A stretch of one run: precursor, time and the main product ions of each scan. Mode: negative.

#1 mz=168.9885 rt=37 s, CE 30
168.989 100
125.096 1

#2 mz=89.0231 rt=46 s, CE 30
89.023 100
81.461 9
79.246 8
66.219 8
65.930 9
51.871 9

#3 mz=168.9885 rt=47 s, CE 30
168.989 100
150.988 1
125.096 1

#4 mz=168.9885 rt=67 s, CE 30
168.989 100
151.050 1
127.051 1
125.096 4
125.060 1
125.024 1
108.044 1
96.959 1
89.014 1
85.039 1
69.008 1

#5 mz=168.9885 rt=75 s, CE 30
168.989 100
151.050 1
150.988 1
139.086 1
128.995 2
127.050 1
125.096 6
125.060 2
123.080 1
108.044 1
97.065 2
96.959 1
95.981 1
85.040 2
82.028 1
78.058 1
59.013 1
57.033 1

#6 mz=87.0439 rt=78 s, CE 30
81.027 100
62.350 85

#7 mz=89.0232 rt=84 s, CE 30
89.023 100
64.068 8
59.013 12

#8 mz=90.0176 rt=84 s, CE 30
90.034 33
90.018 30
90.009 29
89.940 100

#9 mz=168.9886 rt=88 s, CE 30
168.988 100
152.967 8
150.988 78
125.096 2
80.916 11
78.918 7
76.969 3

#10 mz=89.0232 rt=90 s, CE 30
89.023 100
72.141 10
68.769 9
59.661 11

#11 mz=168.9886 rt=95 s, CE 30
168.989 100
152.967 1
151.076 1
150.988 13
125.096 2
125.060 2
95.980 1
81.033 1
80.916 1
78.918 1
76.969 1

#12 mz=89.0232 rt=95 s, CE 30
89.023 100
62.780 7

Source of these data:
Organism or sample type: Homo sapiens
MS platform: Thermo Q Exactive Plus Orbitrap
Preparation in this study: Cells quenched on dry ice with acidified ACN/MeOH/water plus 15N5-ADP; HILIC amide column, Q Exactive Plus, negative mode, full MS 60-900 m/z with data-dependent MS2.
This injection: genotype: doxycycline-inducible NRF2 knockdown (shNRF2); strain: A549; material: cultured cells; method: HILIC amide, negative mode, 1,2-13C-glucose labelling; sample source: A549 Human Lung Cancer Cell
Title: NRF2 supports non-small cell lung cancer growth independently of CBP/p300-enhanced glutathione synthesis: Using 1,2-13C-glucose to measure PPP Flux in A549 cells (Part 3 of 3)
